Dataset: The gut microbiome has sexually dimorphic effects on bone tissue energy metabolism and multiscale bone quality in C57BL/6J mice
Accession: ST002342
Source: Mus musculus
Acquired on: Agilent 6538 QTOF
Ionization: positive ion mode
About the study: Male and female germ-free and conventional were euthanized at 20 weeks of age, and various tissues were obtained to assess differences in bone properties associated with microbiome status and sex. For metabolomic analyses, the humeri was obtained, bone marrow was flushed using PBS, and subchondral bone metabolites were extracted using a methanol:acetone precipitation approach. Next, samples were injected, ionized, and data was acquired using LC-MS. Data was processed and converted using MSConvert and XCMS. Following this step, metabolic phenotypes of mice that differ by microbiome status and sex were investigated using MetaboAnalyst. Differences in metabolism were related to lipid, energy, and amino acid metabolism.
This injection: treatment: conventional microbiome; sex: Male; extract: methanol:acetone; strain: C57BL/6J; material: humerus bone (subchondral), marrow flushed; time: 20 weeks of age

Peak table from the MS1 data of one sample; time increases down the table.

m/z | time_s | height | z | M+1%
214.910 | 1143 | 3.6e3 | - | -
110.005 | 1143 | 3.5e3 | - | -
112.987 | 1143 | 1.5e3 | - | -
143.995 | 1143 | 1.4e3 | - | -
123.135 | 1143 | 9.4e2 | - | -
124.963 | 1145 | 5.1e3 | - | -
244.915 | 1145 | 3.4e3 | - | -
105.940 | 1145 | 1.9e3 | - | -
125.091 | 1145 | 1.9e3 | - | -
150.929 | 1145 | 1.8e3 | - | -
138.994 | 1146 | 4.0e3 | - | -
100.074 | 1147 | 1.5e3 | - | -
142.958 | 1147 | 1.4e3 | - | -
121.968 | 1149 | 1.6e3 | - | -
133.004 | 1150 | 1.7e3 | - | -
138.961 | 1150 | 1.6e3 | - | -
150.933 | 1153 | 2.1e3 | - | -
204.889 | 1153 | 1.4e3 | - | -
113.939 | 1153 | 1.3e3 | - | -
1543.937 | 1153 | 1.1e3 | - | -
128.948 | 1154 | 4.1e3 | - | -
217.103 | 1154 | 4.0e3 | - | -
285.276 | 1154 | 2.1e3 | - | -
149.901 | 1154 | 1.8e3 | - | -
116.947 | 1154 | 1.4e3 | - | -
311.162 | 1154 | 9.3e2 | - | -
116.973 | 1155 | 4.3e3 | - | -
158.976 | 1155 | 2.6e3 | - | -
110.056 | 1155 | 1.6e3 | - | -
130.978 | 1157 | 2.8e3 | - | -
156.957 | 1157 | 1.3e3 | - | -
114.985 | 1157 | 1.1e3 | - | -
164.992 | 1158 | 3.5e3 | - | -
120.949 | 1158 | 1.8e3 | - | -
143.995 | 1158 | 1.5e3 | - | -
1521.952 | 1158 | 1.3e3 | - | -
114.088 | 1158 | 1.2e3 | - | -
134.940 | 1160 | 2.2e3 | - | -
147.087 | 1160 | 2.0e3 | - | -
112.987 | 1160 | 1.9e3 | - | -
130.982 | 1162 | 2.6e3 | - | -
166.954 | 1162 | 1.6e3 | - | -
266.954 | 1162 | 1.5e3 | - | -
121.964 | 1162 | 1.4e3 | - | -
111.965 | 1164 | 1.8e3 | - | -
140.981 | 1164 | 1.4e3 | - | -
245.095 | 1165 | 1.7e3 | - | -
111.943 | 1166 | 3.1e3 | - | -
168.951 | 1166 | 2.9e3 | - | -
134.887 | 1166 | 2.2e3 | - | -
105.008 | 1166 | 1.9e3 | - | -
120.952 | 1166 | 1.9e3 | - | -
149.905 | 1166 | 1.7e3 | - | -
178.903 | 1166 | 1.5e3 | - | -
148.906 | 1166 | 1.3e3 | - | -
191.938 | 1168 | 2.1e3 | - | -
132.936 | 1168 | 1.8e3 | - | -
142.954 | 1168 | 1.5e3 | - | -
158.972 | 1169 | 2.7e3 | - | -
193.928 | 1169 | 2.5e3 | - | -
176.986 | 1169 | 1.6e3 | - | -
100.074 | 1169 | 1.5e3 | - | -
161.981 | 1170 | 1.8e3 | - | -
150.908 | 1170 | 1.6e3 | - | -
215.083 | 1170 | 1.3e3 | - | -
162.903 | 1170 | 1.1e3 | - | -
136.996 | 1172 | 7.2e3 | - | -
181.981 | 1172 | 6.0e3 | - | -
116.928 | 1172 | 3.6e3 | - | -
111.011 | 1172 | 1.6e3 | - | -
305.239 | 1172 | 1.6e3 | - | -
108.957 | 1173 | 4.9e3 | - | -
126.961 | 1173 | 2.8e3 | - | -
161.977 | 1173 | 1.9e3 | - | -
132.063 | 1173 | 1.5e3 | - | -
266.954 | 1173 | 1.4e3 | - | -
114.985 | 1173 | 1.2e3 | - | -
112.987 | 1173 | 1.1e3 | - | -
1243.958 | 1176 | 2.5e3 | - | -
285.276 | 1176 | 1.9e3 | - | -
204.884 | 1177 | 1.4e3 | - | -
217.097 | 1179 | 4.3e3 | - | -
132.899 | 1179 | 3.7e3 | - | -
193.923 | 1179 | 1.8e3 | - | -
243.936 | 1179 | 1.4e3 | - | -
116.992 | 1180 | 2.5e3 | - | -
201.883 | 1180 | 1.8e3 | - | -
126.997 | 1180 | 1.4e3 | - | -
135.001 | 1180 | 1.1e3 | - | -
158.976 | 1181 | 3.4e3 | - | -
133.008 | 1181 | 2.0e3 | - | -
176.986 | 1181 | 1.6e3 | - | -
100.074 | 1181 | 1.3e3 | - | -
110.956 | 1183 | 2.6e3 | - | -
120.949 | 1183 | 1.6e3 | - | -
114.914 | 1183 | 1.1e3 | - | -
319.219 | 1183 | 1.1e3 | - | -
150.933 | 1184 | 1.4e3 | - | -
217.857 | 1184 | 1.4e3 | - | -
105.940 | 1184 | 1.3e3 | - | -
172.856 | 1185 | 2.2e3 | - | -
1221.976 | 1185 | 2.0e3 | - | -
305.154 | 1185 | 1.2e3 | - | -
148.906 | 1187 | 1.6e3 | - | -
145.925 | 1187 | 1.4e3 | - | -
110.056 | 1188 | 1.4e3 | - | -
139.002 | 1188 | 1.4e3 | - | -
110.067 | 1188 | 1.3e3 | - | -
132.099 | 1190 | 1.6e3 | - | -
190.927 | 1190 | 1.1e3 | - | -
176.986 | 1191 | 2.2e3 | - | -
220.932 | 1191 | 2.0e3 | - | -
114.088 | 1191 | 1.3e3 | - | -
116.958 | 1191 | 1.2e3 | - | -
111.011 | 1192 | 1.5e3 | - | -
138.961 | 1194 | 2.0e3 | - | -
150.929 | 1194 | 1.5e3 | - | -
204.884 | 1194 | 1.3e3 | - | -
141.953 | 1195 | 7.4e3 | 1 | 18
120.964 | 1195 | 7.1e3 | - | -
195.909 | 1195 | 3.6e3 | - | -
214.910 | 1195 | 3.1e3 | - | -
138.097 | 1195 | 2.3e3 | - | -
132.063 | 1195 | 1.6e3 | - | -
174.947 | 1195 | 1.4e3 | - | -
105.008 | 1195 | 1.3e3 | - | -
270.912 | 1196 | 1.7e3 | - | -
1543.935 | 1196 | 1.1e3 | - | -
124.012 | 1198 | 1.9e3 | - | -
231.905 | 1198 | 1.7e3 | - | -
146.077 | 1199 | 1.4e3 | - | -
204.889 | 1200 | 1.5e3 | - | -
214.915 | 1202 | 3.7e3 | - | -
126.062 | 1202 | 1.9e3 | - | -
425.210 | 1202 | 1.7e3 | - | -
267.113 | 1202 | 1.3e3 | - | -
301.134 | 1203 | 2.2e3 | - | -
114.914 | 1203 | 1.2e3 | - | -
113.935 | 1205 | 1.7e3 | - | -
110.970 | 1205 | 1.4e3 | - | -
250.174 | 1205 | 1.3e3 | - | -
134.988 | 1206 | 2.5e3 | - | -
126.961 | 1206 | 2.0e3 | - | -
191.938 | 1206 | 1.7e3 | - | -
172.856 | 1206 | 1.3e3 | - | -
140.915 | 1209 | 1.2e3 | - | -
114.088 | 1210 | 1.9e3 | - | -
111.965 | 1211 | 1.7e3 | - | -
220.932 | 1211 | 1.4e3 | - | -
208.906 | 1211 | 1.4e3 | - | -
150.929 | 1213 | 1.5e3 | - | -
111.940 | 1214 | 2.5e3 | - | -
425.210 | 1215 | 1.3e3 | - | -
294.896 | 1217 | 1.6e3 | - | -
138.097 | 1217 | 1.6e3 | - | -
158.976 | 1218 | 3.1e3 | - | -
120.949 | 1218 | 1.5e3 | - | -
196.962 | 1218 | 1.3e3 | - | -
167.913 | 1218 | 1.1e3 | - | -
120.968 | 1220 | 5.7e3 | - | -
215.119 | 1220 | 1.4e3 | - | -
164.916 | 1220 | 1.2e3 | - | -
191.952 | 1220 | 1.0e3 | - | -
285.271 | 1222 | 2.6e3 | - | -
142.970 | 1222 | 2.3e3 | - | -
133.008 | 1222 | 1.4e3 | - | -
110.056 | 1222 | 1.3e3 | - | -
204.884 | 1222 | 1.2e3 | - | -
250.174 | 1222 | 1.1e3 | - | -
132.936 | 1224 | 2.1e3 | - | -
126.965 | 1224 | 2.1e3 | - | -
243.936 | 1224 | 1.4e3 | - | -
305.154 | 1225 | 1.5e3 | - | -
111.943 | 1226 | 1.8e3 | - | -
138.961 | 1226 | 1.5e3 | - | -
226.906 | 1226 | 1.4e3 | - | -
116.958 | 1226 | 1.1e3 | - | -
114.951 | 1228 | 4.2e3 | - | -
125.087 | 1229 | 2.6e3 | - | -
111.940 | 1229 | 1.7e3 | - | -
161.977 | 1229 | 1.7e3 | - | -
226.901 | 1230 | 1.6e3 | - | -
130.922 | 1232 | 3.8e3 | - | -
116.947 | 1232 | 1.5e3 | - | -
100.085 | 1232 | 8.6e2 | - | -
297.158 | 1233 | 1.8e3 | - | -
145.925 | 1234 | 1.7e3 | - | -
100.939 | 1236 | 4.8e3 | - | -
134.940 | 1236 | 2.7e3 | - | -
110.067 | 1236 | 1.1e3 | - | -
250.174 | 1236 | 9.8e2 | - | -
124.963 | 1237 | 4.2e3 | - | -
158.972 | 1237 | 2.8e3 | - | -
305.148 | 1237 | 1.2e3 | - | -
425.210 | 1239 | 1.5e3 | - | -
135.001 | 1239 | 1.3e3 | - | -
177.000 | 1240 | 1.0e3 | - | -
138.097 | 1241 | 2.3e3 | - | -
114.914 | 1241 | 1.4e3 | - | -
114.955 | 1243 | 3.8e3 | - | -
149.905 | 1243 | 2.4e3 | - | -
111.940 | 1243 | 2.2e3 | - | -
111.943 | 1244 | 2.2e3 | - | -
369.345 | 1244 | 1.2e3 | - | -
117.931 | 1245 | 3.8e3 | - | -
130.982 | 1245 | 2.2e3 | - | -
215.083 | 1245 | 1.5e3 | - | -
140.981 | 1245 | 1.2e3 | - | -
141.957 | 1248 | 6.2e3 | - | -
191.938 | 1248 | 1.6e3 | - | -
153.000 | 1248 | 1.5e3 | - | -
114.088 | 1248 | 9.8e2 | - | -
193.159 | 1248 | 8.1e2 | - | -
240.953 | 1249 | 1.9e3 | - | -
120.949 | 1249 | 1.7e3 | - | -
231.905 | 1249 | 1.2e3 | - | -
1521.953 | 1249 | 1.1e3 | - | -
150.929 | 1252 | 1.4e3 | - | -
113.935 | 1252 | 1.2e3 | - | -
193.923 | 1254 | 2.3e3 | - | -
226.901 | 1254 | 1.6e3 | - | -
110.974 | 1254 | 1.6e3 | - | -
114.955 | 1256 | 3.5e3 | - | -
135.001 | 1256 | 1.6e3 | - | -
133.908 | 1256 | 1.3e3 | - | -
114.985 | 1256 | 1.2e3 | - | -
193.972 | 1258 | 1.5e3 | - | -
1543.935 | 1258 | 1.4e3 | - | -
246.857 | 1258 | 1.4e3 | - | -
190.927 | 1258 | 1.2e3 | - | -
267.113 | 1259 | 1.3e3 | - | -
353.263 | 1260 | 3.2e3 | - | -
158.976 | 1260 | 2.7e3 | - | -
139.002 | 1260 | 1.4e3 | - | -
137.962 | 1262 | 2.9e3 | - | -
136.057 | 1263 | 3.7e3 | - | -
243.936 | 1263 | 1.4e3 | - | -
120.964 | 1264 | 4.4e3 | - | -
118.907 | 1264 | 1.9e3 | - | -
110.056 | 1264 | 1.7e3 | - | -
269.129 | 1264 | 1.4e3 | - | -
152.901 | 1264 | 1.3e3 | - | -
111.965 | 1264 | 1.2e3 | - | -
217.103 | 1266 | 4.4e3 | - | -
1559.909 | 1266 | 1.2e3 | - | -
176.926 | 1267 | 4.9e3 | - | -
134.891 | 1267 | 1.9e3 | - | -
112.987 | 1267 | 1.1e3 | - | -
126.961 | 1269 | 1.6e3 | - | -
149.021 | 1269 | 1.3e3 | - | -
111.943 | 1270 | 1.7e3 | - | -
153.000 | 1270 | 1.6e3 | - | -
109.099 | 1270 | 1.3e3 | - | -
120.968 | 1271 | 3.6e3 | - | -
305.154 | 1271 | 1.8e3 | - | -
291.187 | 1271 | 1.1e3 | - | -
149.042 | 1273 | 2.2e3 | - | -
277.210 | 1273 | 1.5e3 | - | -
220.932 | 1273 | 1.5e3 | - | -
110.956 | 1274 | 1.2e3 | - | -
158.972 | 1275 | 3.5e3 | - | -
102.053 | 1275 | 2.9e3 | - | -
193.991 | 1275 | 2.0e3 | - | -
105.940 | 1275 | 1.6e3 | - | -
100.074 | 1275 | 1.5e3 | - | -
347.125 | 1275 | 1.2e3 | - | -
217.097 | 1277 | 5.6e3 | - | -
130.998 | 1278 | 3.0e3 | - | -
425.210 | 1278 | 2.1e3 | - | -
323.221 | 1278 | 1.3e3 | - | -
110.067 | 1278 | 1.2e3 | - | -
269.129 | 1278 | 1.1e3 | - | -
146.077 | 1279 | 1.7e3 | - | -
164.916 | 1281 | 1.7e3 | - | -
248.893 | 1281 | 1.3e3 | - | -
267.261 | 1281 | 1.3e3 | - | -
441.294 | 1281 | 1.1e3 | - | -
215.099 | 1281 | 9.5e2 | - | -
285.276 | 1282 | 3.6e3 | - | -
381.291 | 1282 | 1.8e3 | - | -
288.918 | 1282 | 1.4e3 | - | -
173.076 | 1282 | 1.3e3 | - | -
124.012 | 1282 | 9.1e2 | - | -
257.242 | 1284 | 4.8e3 | 1 | 19
369.345 | 1284 | 6.0e2 | - | -
142.974 | 1285 | 2.9e3 | - | -
321.236 | 1285 | 1.2e3 | - | -
120.078 | 1285 | 8.3e2 | - | -
354.263 | 1285 | 8.2e2 | - | -
267.113 | 1286 | 1.3e3 | - | -
158.946 | 1286 | 8.9e2 | - | -
141.953 | 1289 | 1.4e3 | - | -
108.077 | 1289 | 1.3e3 | - | -
251.121 | 1289 | 1.0e3 | - | -
319.219 | 1289 | 8.8e2 | - | -
1559.915 | 1290 | 7.5e2 | - | -
193.159 | 1292 | 1.3e3 | - | -
120.968 | 1294 | 1.6e3 | - | -
425.210 | 1294 | 1.3e3 | - | -
142.970 | 1296 | 1.6e3 | - | -
126.961 | 1299 | 1.8e3 | - | -
172.089 | 1299 | 1.3e3 | - | -
126.965 | 1300 | 1.9e3 | - | -
115.975 | 1300 | 9.2e2 | - | -
102.951 | 1303 | 1.8e3 | - | -
331.217 | 1303 | 7.1e2 | - | -
217.103 | 1304 | 6.1e3 | - | -
226.152 | 1304 | 1.4e3 | - | -
108.961 | 1304 | 1.0e3 | - | -
262.918 | 1305 | 1.5e3 | - | -
113.935 | 1305 | 9.4e2 | - | -
161.106 | 1308 | 1.6e3 | - | -
1559.898 | 1308 | 9.1e2 | - | -
285.276 | 1311 | 1.2e3 | - | -
245.106 | 1311 | 1.2e3 | - | -
550.620 | 1311 | 8.8e2 | - | -
137.102 | 1312 | 3.4e3 | - | -
249.904 | 1314 | 1.4e3 | - | -
267.113 | 1314 | 9.2e2 | - | -
441.287 | 1314 | 8.6e2 | - | -
161.101 | 1315 | 1.5e3 | - | -
305.154 | 1318 | 2.0e3 | - | -
419.855 | 1319 | 1.3e3 | - | -
142.945 | 1319 | 1.2e3 | - | -
623.742 | 1320 | 1.7e3 | - | -
650.763 | 1320 | 1.4e3 | - | -
447.872 | 1322 | 2.9e3 | - | -
337.870 | 1322 | 2.4e3 | - | -
334.879 | 1322 | 2.2e3 | - | -
148.084 | 1322 | 1.8e3 | - | -
395.830 | 1322 | 1.5e3 | - | -
451.788 | 1322 | 9.9e2 | - | -
362.890 | 1323 | 4.5e3 | - | -
675.778 | 1323 | 2.1e3 | - | -
733.737 | 1323 | 1.9e3 | - | -
532.844 | 1323 | 1.8e3 | - | -
565.788 | 1323 | 1.7e3 | - | -
133.072 | 1323 | 1.4e3 | - | -
480.811 | 1323 | 1.1e3 | - | -
876.670 | 1323 | 1.0e3 | - | -
192.941 | 1324 | 6.1e3 | - | -
250.900 | 1324 | 4.9e3 | - | -
362.897 | 1324 | 4.5e3 | - | -
308.859 | 1324 | 3.9e3 | - | -
590.801 | 1324 | 3.0e3 | - | -
648.760 | 1324 | 2.1e3 | - | -
225.875 | 1324 | 1.7e3 | - | -
708.717 | 1324 | 1.6e3 | - | -
422.846 | 1324 | 1.5e3 | - | -
335.872 | 1326 | 5.8e3 | - | -
277.917 | 1326 | 5.3e3 | - | -
420.853 | 1326 | 3.6e3 | - | -
505.829 | 1326 | 3.5e3 | - | -
393.833 | 1326 | 2.6e3 | - | -
563.787 | 1326 | 2.3e3 | - | -
478.807 | 1326 | 1.9e3 | - | -
297.164 | 1326 | 1.8e3 | - | -
269.129 | 1326 | 1.4e3 | - | -
439.812 | 1326 | 1.3e3 | - | -
310.855 | 1327 | 2.8e3 | - | -
705.573 | 1327 | 1.5e3 | - | -
617.824 | 1327 | 1.3e3 | - | -
158.066 | 1328 | 2.1e3 | - | -
283.833 | 1328 | 1.7e3 | - | -
114.088 | 1328 | 1.6e3 | - | -
124.691 | 1328 | 1.6e3 | - | -
1221.976 | 1328 | 9.7e2 | - | -
165.922 | 1330 | 3.6e3 | - | -
172.089 | 1330 | 2.5e3 | - | -
318.884 | 1330 | 2.4e3 | - | -
124.660 | 1330 | 1.9e3 | - | -
223.878 | 1330 | 1.7e3 | - | -
124.780 | 1330 | 1.2e3 | - | -
124.474 | 1331 | 3.1e3 | - | -
175.118 | 1331 | 2.6e3 | - | -
338.337 | 1331 | 2.4e3 | - | -
260.925 | 1331 | 2.1e3 | - | -
319.145 | 1331 | 1.6e3 | - | -
345.902 | 1331 | 1.3e3 | - | -
174.143 | 1333 | 4.8e3 | - | -
124.377 | 1333 | 4.7e3 | - | -
148.089 | 1333 | 3.0e3 | - | -
124.582 | 1333 | 1.9e3 | - | -
161.106 | 1334 | 2.7e3 | - | -
193.159 | 1334 | 1.3e3 | - | -
124.769 | 1334 | 1.3e3 | - | -
198.121 | 1335 | 3.2e3 | - | -
233.906 | 1335 | 2.9e3 | - | -
138.167 | 1335 | 2.7e3 | - | -
245.127 | 1337 | 2.0e3 | - | -
389.243 | 1337 | 1.9e3 | - | -
590.835 | 1337 | 1.4e3 | - | -
180.147 | 1338 | 2.2e3 | - | -
161.101 | 1339 | 2.6e3 | - | -
175.952 | 1341 | 2.6e3 | - | -
215.083 | 1341 | 2.4e3 | - | -
124.299 | 1343 | 2.9e3 | - | -
206.890 | 1343 | 2.6e3 | - | -
252.871 | 1343 | 1.6e3 | - | -
550.620 | 1345 | 5.0e3 | - | -
